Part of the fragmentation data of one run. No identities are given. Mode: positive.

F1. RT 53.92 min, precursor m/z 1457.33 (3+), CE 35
strong (>30%): 1846.49 1723.99 1624.94 1609.54 1565.07 1345.78 1336.63 1318.79 1220.79 1192.48 1150.68 1111.11 808.17
medium (5-30%): 1880.84 1190.59 1057.14 538.32

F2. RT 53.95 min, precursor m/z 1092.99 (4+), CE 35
strong (>30%): 1687.00 1551.50 1484.46 1398.35 1378.93 1166.71 1075.00 1074.25 1065.63 1039.65 1035.79 1033.63 1028.37 1001.53 915.96 893.58 867.21 838.86

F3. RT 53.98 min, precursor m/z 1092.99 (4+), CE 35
strong (>30%): 1435.51 1343.62 1074.51 1072.97 1065.62 1032.31 1020.37 1018.20 1000.66 988.46 972.26 953.72 930.71 757.16
medium (5-30%): 1071.42 1026.80 1019.39 898.98

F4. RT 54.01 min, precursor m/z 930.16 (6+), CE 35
strong (>30%): 1205.34 1153.64 1045.73 1033.62 972.80 960.92 918.38 912.25 911.44 906.88 903.67 900.34 894.08 878.15 860.26 832.24 770.12 758.67

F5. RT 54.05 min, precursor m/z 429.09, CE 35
strong (>30%): 341.03
medium (5-30%): 411.06 358.76 318.95
weak (<5%): 410.28 385.21 209.01

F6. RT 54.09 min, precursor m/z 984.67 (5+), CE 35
strong (>30%): 1242.78 932.47 927.83
medium (5-30%): 1237.17 1205.24 1197.23 1193.51 1177.56 1175.73 1113.76 1108.32 1107.63 1080.29 1013.64 968.13 964.54 959.27 911.23

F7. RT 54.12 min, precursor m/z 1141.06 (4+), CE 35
strong (>30%): 1614.51 1526.70 1501.84 1461.27 1430.53 1328.10 1274.92 1270.25 1208.32 1188.84 1123.63 1091.03 1041.63 978.64 865.45 807.99 752.55 665.51

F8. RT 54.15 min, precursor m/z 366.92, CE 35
strong (>30%): 349.23 348.54 220.83
medium (5-30%): 351.04 347.34 326.05 325.05 322.61 320.35 306.92 278.89 232.90 222.85 204.99 203.99 198.99 168.09 138.13

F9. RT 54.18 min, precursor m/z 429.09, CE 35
strong (>30%): 341.09
medium (5-30%): 411.03 358.69
weak (<5%): 410.08 409.05 319.02

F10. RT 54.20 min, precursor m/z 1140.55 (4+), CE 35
strong (>30%): 1527.16 1330.81 1329.92 1327.82 1293.26 1292.25 1232.32 1220.38 1092.38 978.69 865.70 752.28
medium (5-30%): 1614.67 1118.60 1110.67 989.50 979.79 903.80

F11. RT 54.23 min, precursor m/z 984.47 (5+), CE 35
strong (>30%): 1243.52 1242.78 932.45
medium (5-30%): 1237.38 1236.49 1194.46 1193.63 1177.79 1113.38 1080.85 1080.07 1013.95 1007.62 969.03 968.17 933.29 928.34 840.77

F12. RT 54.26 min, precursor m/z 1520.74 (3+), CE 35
strong (>30%): 1848.23 1782.52 1615.73 1502.15 1491.87 1483.90 1445.88 1231.85 1229.22 1159.66
medium (5-30%): 1438.03 1399.43 1295.57 1283.40 1116.49 1075.94 953.35

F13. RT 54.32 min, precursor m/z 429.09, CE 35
strong (>30%): 340.96
medium (5-30%): 411.10 358.68 318.91
weak (<5%): 410.14 393.03 370.14 357.79

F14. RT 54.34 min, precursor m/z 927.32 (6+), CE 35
strong (>30%): 1296.90 1201.38 1192.59 1157.97 972.88 968.56 957.54 910.41 903.98 900.39 882.18 858.58 780.28
medium (5-30%): 1139.00 1138.33 1129.64 909.04 896.30

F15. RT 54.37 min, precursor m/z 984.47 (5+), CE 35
strong (>30%): 1242.70 1080.45 932.35
medium (5-30%): 1243.57 1210.44 1193.66 1176.69 1175.45 1129.78 1124.77 1121.02 1113.38 1111.09 1051.29 1013.36 967.51 957.10 927.76

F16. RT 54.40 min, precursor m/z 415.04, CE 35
strong (>30%): 326.98
medium (5-30%): 399.04 397.17 396.18 344.65
weak (<5%): 415.16 395.19 373.85 369.12 358.17 321.07

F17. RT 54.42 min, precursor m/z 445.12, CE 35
strong (>30%): 429.22 426.96
medium (5-30%): 428.47 425.18 409.18 400.99 398.82 351.08 341.12
weak (<5%): 444.91 408.52 407.09 388.21 385.92 385.19 358.45 348.95 331.24

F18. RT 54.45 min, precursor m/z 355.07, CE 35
strong (>30%): 266.94
medium (5-30%): 284.90
weak (<5%): 339.19 337.13 336.36 269.02

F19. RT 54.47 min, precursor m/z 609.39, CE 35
strong (>30%): 590.96 316.13
medium (5-30%): 609.07 592.00 589.08 573.13 571.22 564.99 563.62 562.60 553.21 550.01 549.41 546.24 545.20 535.99 515.13 495.05

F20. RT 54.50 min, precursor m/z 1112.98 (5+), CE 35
strong (>30%): 1438.05 1329.09 1258.24 1253.04 1225.33 1220.85 1201.79 1172.10 1093.49 1053.24 1049.99 959.67 958.88 932.67
medium (5-30%): 1334.95 1288.97 1187.95 1004.46

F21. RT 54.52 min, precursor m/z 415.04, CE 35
strong (>30%): 326.99
medium (5-30%): 397.11 396.23 344.83
weak (<5%): 399.26 395.18 378.89 369.13 358.24

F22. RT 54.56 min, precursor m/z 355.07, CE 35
strong (>30%): 267.01
medium (5-30%): 339.09 284.89
weak (<5%): 337.15 268.99

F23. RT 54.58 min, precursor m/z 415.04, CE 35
strong (>30%): 326.96
medium (5-30%): 397.00 396.22 344.95
weak (<5%): 414.85 399.09 395.19 386.42 379.10 354.98 352.10 344.33 320.89

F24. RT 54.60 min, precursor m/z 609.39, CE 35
strong (>30%): 592.14 591.06 590.45 589.01 573.00 316.10
medium (5-30%): 581.09 570.68 566.24 565.09 563.10 550.19 549.08 546.58 520.83 512.63 494.93 473.04

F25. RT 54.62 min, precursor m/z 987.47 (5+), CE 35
strong (>30%): 1242.84 932.64
medium (5-30%): 1243.64 1237.18 1208.64 1207.54 1201.18 1190.16 1080.92 1080.20 1051.61 1013.70 975.56 969.79 968.72 967.86 946.74 911.35

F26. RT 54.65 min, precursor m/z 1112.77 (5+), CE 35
strong (>30%): 1259.34 1253.40 1250.42 1225.23 1202.44 1201.63 1196.64 1171.40 1139.03
medium (5-30%): 1439.09 1334.78 1282.46 1090.88 1075.62 1053.45 1032.08 958.73 845.57

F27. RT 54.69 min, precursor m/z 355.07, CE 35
strong (>30%): 266.97
medium (5-30%): 337.13 284.95
weak (<5%): 339.01 268.97

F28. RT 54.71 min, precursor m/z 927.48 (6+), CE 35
strong (>30%): 1202.09 1201.38 1196.62 1179.70 1175.68 1157.84 1144.40 1138.53 1129.63 1008.63 968.37 903.93 858.97 853.96 780.27 758.34
medium (5-30%): 1033.77 972.69

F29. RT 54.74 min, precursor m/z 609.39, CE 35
strong (>30%): 590.91 589.13
medium (5-30%): 600.41 591.61 583.08 573.04 565.33 563.12 562.34 550.09 548.99 535.34 517.07 514.89 512.47 495.32 475.05 473.08

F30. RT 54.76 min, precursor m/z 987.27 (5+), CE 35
strong (>30%): 1242.92 932.46
medium (5-30%): 1343.16 1242.29 1236.89 1207.19 1195.51 1113.56 1080.27 1051.45 1013.44 969.57 968.63 967.56 931.80 928.06 900.90 880.69

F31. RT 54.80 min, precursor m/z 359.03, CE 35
strong (>30%): 341.08
medium (5-30%): 340.29 326.83 323.13 318.01 315.05 313.20 303.08 287.89 287.03 270.90 270.05 269.09 268.16
weak (<5%): 358.78 342.96 339.21 302.08

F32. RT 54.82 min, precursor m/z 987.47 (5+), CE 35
strong (>30%): 1242.94 1080.22 933.02 932.36
medium (5-30%): 1243.69 1242.32 1237.27 1208.49 1207.56 1190.71 1189.35 1181.35 1113.13 1107.53 1013.77 968.28 967.47 928.15

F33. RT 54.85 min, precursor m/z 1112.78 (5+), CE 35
strong (>30%): 1437.71 1343.71 1332.22 1281.57 1225.48 1224.64 1213.25 1201.47 1196.52 1192.79 1171.89 1143.18 1053.73 1052.89 1045.79 954.68 932.62 758.51

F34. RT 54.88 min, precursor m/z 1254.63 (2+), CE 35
strong (>30%): 1844.96 1826.81 1817.76 1518.13 1479.64 1478.79 1407.87 1369.69 1340.29 1296.43 1236.84 1231.20 1230.30 1224.00 1030.48 991.66 826.84 664.39

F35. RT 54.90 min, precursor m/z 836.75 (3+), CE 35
strong (>30%): 867.32 819.09 818.25 791.07 778.05
medium (5-30%): 1117.88 1055.52 1046.81 932.60 923.09 815.94 804.35 803.48 801.27 800.30 776.83 722.57 577.37

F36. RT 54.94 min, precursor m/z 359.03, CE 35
strong (>30%): 341.14 270.03
medium (5-30%): 343.20 342.03 340.50 326.96 317.49 302.17 299.16 271.05 269.00 268.24
weak (<5%): 358.90 339.31 323.18 318.30 315.04 314.36

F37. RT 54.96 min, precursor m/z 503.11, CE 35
strong (>30%): 485.05 281.04
medium (5-30%): 484.17 483.21 467.29 466.47 415.03 367.01 341.12 298.83 221.11
weak (<5%): 482.48 472.71 461.69 459.27 457.11 444.18 265.09

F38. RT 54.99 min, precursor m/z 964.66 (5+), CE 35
strong (>30%): 1204.32 1152.31
medium (5-30%): 1399.21 1322.41 1271.21 1205.53 1160.65 1148.46 1144.93 1140.47 1055.19 946.27 942.50 939.47 936.32 917.90 904.08 854.42

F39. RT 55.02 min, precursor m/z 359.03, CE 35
strong (>30%): 341.07
medium (5-30%): 340.38 327.00 313.13 302.19 271.02 269.97 268.98 267.76
weak (<5%): 342.14 339.10 323.23 318.09 315.11 303.04 287.89 287.09 265.08

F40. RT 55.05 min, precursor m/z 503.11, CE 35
strong (>30%): 281.04
medium (5-30%): 485.01 484.20 457.13 415.04 366.92 341.10 298.80 221.08
weak (<5%): 502.82 486.07 483.18 467.20 465.40 458.08 444.08 409.19 265.05

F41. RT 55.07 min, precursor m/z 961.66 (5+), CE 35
strong (>30%): 1204.90 1204.04 1148.76
medium (5-30%): 1237.22 1169.04 1162.22 1151.70 1143.22 1084.82 1079.76 974.15 943.17 934.89 919.28 858.68 854.60 846.82 732.83

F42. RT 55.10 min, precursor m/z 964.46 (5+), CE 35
strong (>30%): 1308.53 1204.52 1203.81 1172.03 1152.14 1147.75 1108.17 949.06 946.23 904.06 903.20
medium (5-30%): 1117.49 1024.28 1004.89 951.54 935.37 911.52 830.61

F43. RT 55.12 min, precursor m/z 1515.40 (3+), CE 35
strong (>30%): 1490.75 1181.47 1123.61 921.92 766.26
medium (5-30%): 1857.22 1621.14 1389.46 840.62 515.23

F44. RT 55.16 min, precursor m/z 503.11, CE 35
strong (>30%): 485.12 414.94 281.09
medium (5-30%): 485.98 484.25 467.01 459.07 444.11 367.13 341.08 298.57 221.09
weak (<5%): 466.24 457.13 442.79 407.22 389.27 265.04

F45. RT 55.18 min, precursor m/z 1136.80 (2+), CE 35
strong (>30%): 1416.65 1387.12 1335.22 1118.04 1109.64
medium (5-30%): 1748.11 1457.72 1419.01 1111.73 1110.97 1012.50 1011.09 1006.74 1002.16 976.56 861.02 841.84 809.09

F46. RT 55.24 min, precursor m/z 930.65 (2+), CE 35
strong (>30%): 1220.97 1205.04 1201.44 1134.12 1105.09 998.22 972.78 961.20 912.11 907.00 903.40 848.62 758.51
medium (5-30%): 1029.95 980.82 907.72 902.57 853.95

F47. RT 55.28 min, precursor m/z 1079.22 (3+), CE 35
strong (>30%): 1352.04 1351.42 1307.43 1264.27 1258.06 1217.36 1209.71 1170.63 1166.92 1133.72 1117.73 1085.75 1061.69 1060.74 1057.11 1047.40 1040.69 775.91

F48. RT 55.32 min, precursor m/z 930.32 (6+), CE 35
strong (>30%): 1205.63 1201.10 1196.69 1161.96 1138.46 1100.35 1074.97 1016.90 991.09 961.13 957.83 911.84 907.07 903.77 894.47 884.02 875.23 758.38

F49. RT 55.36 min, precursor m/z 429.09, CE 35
strong (>30%): 341.11
medium (5-30%): 411.01 358.74
weak (<5%): 410.21 369.99 357.77 318.85

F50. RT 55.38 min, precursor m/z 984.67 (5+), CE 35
strong (>30%): 1243.20 1242.49 1080.33 932.23
medium (5-30%): 1236.87 1175.53 1113.19 1051.56 1026.69 1013.26 1007.53 967.72 965.79 960.74 935.29 927.81 911.10 841.28

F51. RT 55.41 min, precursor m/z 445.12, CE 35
strong (>30%): 429.11 427.01 341.07
medium (5-30%): 444.91 428.47 426.07 408.99 401.25 399.11 386.17 351.22
weak (<5%): 404.02 403.16 389.70 388.72 385.12 358.87 345.01

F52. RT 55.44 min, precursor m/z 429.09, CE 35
strong (>30%): 341.01
medium (5-30%): 411.02 358.57 318.93
weak (<5%): 410.16 409.31 357.53

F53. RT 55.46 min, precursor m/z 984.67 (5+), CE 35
strong (>30%): 1242.94 932.61
medium (5-30%): 1341.37 1236.63 1194.50 1193.64 1177.67 1175.77 1080.90 1080.15 1051.03 1025.10 1013.89 968.40 946.84 931.95 927.99 911.28

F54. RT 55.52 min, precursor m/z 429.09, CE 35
strong (>30%): 340.96
medium (5-30%): 410.99 358.79 319.05
weak (<5%): 410.16 370.02 369.13

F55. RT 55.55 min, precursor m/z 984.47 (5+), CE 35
strong (>30%): 1242.84
medium (5-30%): 1237.07 1193.42 1176.56 1175.35 1137.95 1115.81 1080.78 1080.11 1051.16 1013.61 969.70 968.36 967.44 932.87 932.25 927.79 910.93

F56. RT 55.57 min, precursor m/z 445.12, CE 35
strong (>30%): 429.04
medium (5-30%): 427.03 426.36 425.09 408.94 386.15 341.12
weak (<5%): 435.59 403.87 400.33 398.95 389.24 385.35 372.55 358.61 351.12 344.01

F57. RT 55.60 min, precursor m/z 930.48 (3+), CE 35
strong (>30%): 1328.88 1296.96 1162.27 1144.10 1133.73 961.05 917.70 912.72 911.26 903.57 896.49 894.21 870.62 858.93 854.11 777.00 770.43 758.56

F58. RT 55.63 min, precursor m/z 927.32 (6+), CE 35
strong (>30%): 1201.54 1196.93 1181.94 1179.79 1157.84 1138.54 972.89 903.79 900.28 882.10 858.95 780.37 758.54
medium (5-30%): 1175.58 1129.77 1008.54 996.84 968.61

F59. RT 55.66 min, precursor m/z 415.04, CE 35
strong (>30%): 327.03
medium (5-30%): 397.11 396.23 344.85
weak (<5%): 399.05 395.31 394.41 386.29 379.02 369.22 354.86

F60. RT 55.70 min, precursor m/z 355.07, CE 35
strong (>30%): 267.00
medium (5-30%): 284.84
weak (<5%): 339.01 337.08 336.26

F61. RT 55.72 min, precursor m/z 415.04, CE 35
strong (>30%): 327.04
medium (5-30%): 397.15 396.48 344.93
weak (<5%): 399.06 395.48 387.12 379.16 373.16 371.10 355.05 351.88 343.97 321.12

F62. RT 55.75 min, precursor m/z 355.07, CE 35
strong (>30%): 266.98
medium (5-30%): 284.95
weak (<5%): 339.30 338.65 337.15

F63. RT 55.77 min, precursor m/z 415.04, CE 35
strong (>30%): 327.04
medium (5-30%): 397.09 396.21 344.87
weak (<5%): 399.05 395.22 379.25 374.15 371.19 369.19 356.20 344.06 321.10 301.15

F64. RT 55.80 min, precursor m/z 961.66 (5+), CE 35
strong (>30%): 1205.59 1204.70 1203.87 1148.74 1143.80 943.17 931.54 903.82 903.08
medium (5-30%): 1095.44 1065.58 1046.90 1028.33 944.58 943.85 942.24 925.52 851.60

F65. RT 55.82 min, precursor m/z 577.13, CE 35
strong (>30%): 559.16 558.44 556.44 541.17 281.04
medium (5-30%): 562.30 557.24 532.99 530.90 517.86 516.98 483.14 481.18 462.94 415.16 354.97 265.06 221.08

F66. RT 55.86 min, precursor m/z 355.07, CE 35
strong (>30%): 267.06
medium (5-30%): 336.20 284.90
weak (<5%): 339.08 337.06 318.21 272.22

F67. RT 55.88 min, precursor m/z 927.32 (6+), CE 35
strong (>30%): 1297.01 1201.26 1196.95 1181.87 1179.75 1144.34 1110.64 1009.00 972.74 964.19 957.78 903.90 881.98 836.79 779.99 758.52
medium (5-30%): 910.97 909.75

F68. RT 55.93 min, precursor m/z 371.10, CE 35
strong (>30%): 355.05 353.23
medium (5-30%): 352.32 335.21 310.99 282.97 282.15
weak (<5%): 351.01 342.86 329.89 327.09 325.11 317.28 312.18 277.03 259.16 146.95 129.01

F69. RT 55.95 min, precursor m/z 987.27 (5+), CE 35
strong (>30%): 1242.80 932.32
medium (5-30%): 1243.55 1207.87 1190.59 1181.41 1125.39 1113.34 1080.73 1080.04 1051.12 1013.82 969.45 968.24 967.46 933.04 927.70 911.27

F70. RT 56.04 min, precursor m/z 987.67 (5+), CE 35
strong (>30%): 1243.31 1242.57 1080.53 967.88 932.31
medium (5-30%): 1210.67 1207.43 1181.09 1113.35 1094.60 1051.26 1000.98 994.51 969.11 960.30 940.91 928.25 911.19

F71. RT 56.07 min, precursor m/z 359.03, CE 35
strong (>30%): 341.19
medium (5-30%): 358.80 340.33 327.07 315.13 313.16 271.04 269.99 269.13 268.17
weak (<5%): 339.10 318.14 314.05 302.14 301.25 300.08 299.22 264.98

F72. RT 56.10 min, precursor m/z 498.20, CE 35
strong (>30%): 442.23 441.24
medium (5-30%): 480.21 479.51 443.27 438.96 384.07 383.05 351.23 307.30 306.12 287.16 234.04
weak (<5%): 478.24 470.30 454.07 452.10 412.50

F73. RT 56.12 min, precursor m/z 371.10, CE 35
strong (>30%): 355.04 353.17
medium (5-30%): 352.23 335.02 129.05
weak (<5%): 330.10 329.20 327.05 325.10 313.11 311.11 283.15 282.07 281.12 258.79 241.00 227.04 146.98

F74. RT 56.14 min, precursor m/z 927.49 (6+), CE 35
strong (>30%): 1201.52 1197.03 1182.59 1157.84 1144.37 996.64 968.86 904.73 903.63 900.67 896.43 854.44 780.28
medium (5-30%): 1025.27 1008.94 882.29 758.51 714.57

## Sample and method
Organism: Homo sapiens
Acquired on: Thermo LTQ XL
Study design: In-gel proteomic characterization of pooled exercise-induced sweat to deepen coverage of the sweat protein content. Pooled sweat was separated on two SDS-PAGE gels with different loading (peptide-based vs protein-based), and gel slices were analysed.
Sample: fraction: gel slice A; material: sweat; treatment: exercise on treadmill; method: gel loaded with 2ug_Protein; chromatography: Reversed phase; Easy-Spray PepMap 50µm x 150µm, 100Å, 2µm
Title: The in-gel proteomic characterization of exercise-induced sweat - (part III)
